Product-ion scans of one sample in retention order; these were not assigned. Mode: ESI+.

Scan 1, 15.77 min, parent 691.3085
208.0798   13.5
216.1208   12.9
236.0793   16.7
254.0897   100.0
255.0943   12.6
278.1202   10.0
452.1902   10.0
599.2872   11.0
611.2091   13.0
622.0498   13.5

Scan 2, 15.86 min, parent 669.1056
112.0496   62.8
136.0652   19.2
138.0560   15.3
181.0478   17.1
420.0818   14.3
511.7175   12.6
555.0657   12.4
607.2651   12.0
622.0266   100.0
636.2965   14.2

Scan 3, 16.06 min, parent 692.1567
136.0651   17.7
178.0760   14.9
190.0710   8.2
208.0824   24.9
236.0795   21.6
254.0887   100.0
255.0930   10.6
326.1409   7.6
542.0563   9.0
622.0478   14.5

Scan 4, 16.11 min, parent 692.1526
136.0614   9.8
190.0742   23.5
208.0866   11.1
236.0763   9.9
254.0913   100.0
255.0947   16.9
274.1253   10.3
442.0604   10.1
542.0793   13.0
622.0168   19.3

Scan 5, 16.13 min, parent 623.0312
331.9546   11.1
393.9702   21.2
413.9781   14.6
415.9723   13.0
455.9857   20.1
475.9939   23.8
477.9886   36.5
540.0056   90.7
558.0165   32.1
623.0317   100.0

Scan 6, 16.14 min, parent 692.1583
96.0449   7.5
136.0620   10.0
178.0715   15.6
190.0728   9.5
197.1254   9.0
208.0782   11.0
254.0880   100.0
255.0900   8.5
256.0893   8.1
622.0292   19.8

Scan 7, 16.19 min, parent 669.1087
97.0284   10.3
110.0620   9.1
112.0498   100.0
152.0580   12.1
306.0437   9.9
324.0578   11.7
420.0768   13.8
500.0405   10.7
622.0282   72.7
623.0280   14.6

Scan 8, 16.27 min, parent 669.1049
110.0735   10.3
112.0500   100.0
135.0289   12.0
136.0608   21.6
152.0548   24.2
208.0707   15.5
306.0504   25.6
420.0743   11.7
540.0071   11.2
622.0309   71.9

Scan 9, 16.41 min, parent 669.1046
97.0305   14.7
112.0499   81.5
135.0354   12.9
152.0560   38.2
153.0573   10.7
174.0399   13.3
324.0565   16.8
540.0090   20.7
622.0290   100.0
623.0328   27.1

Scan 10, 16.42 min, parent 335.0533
97.0278   6.4
112.0517   62.9
128.0432   8.2
135.0285   10.8
152.0568   100.0
153.0542   11.6
174.0643   11.3
176.9922   7.0
241.1201   6.8
288.1157   5.8

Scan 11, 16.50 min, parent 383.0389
120.9663   10.7
152.0562   100.0
153.0543   6.3
174.0390   13.0
268.0373   8.9
287.9808   36.2
305.9910   39.9
306.9915   10.1
324.0021   15.2
348.0042   6.9

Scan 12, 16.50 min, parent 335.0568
109.0567   6.4
112.0520   62.2
135.0298   14.6
152.0575   100.0
152.0845   7.4
153.0409   11.1
153.0581   7.0
183.0285   5.5
256.9062   6.5
305.9976   6.2

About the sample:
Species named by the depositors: Colostethus panamansis
MS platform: maXis
This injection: medium: R2A broth; extract: ethyl acetate; setting: dorsal skin
Data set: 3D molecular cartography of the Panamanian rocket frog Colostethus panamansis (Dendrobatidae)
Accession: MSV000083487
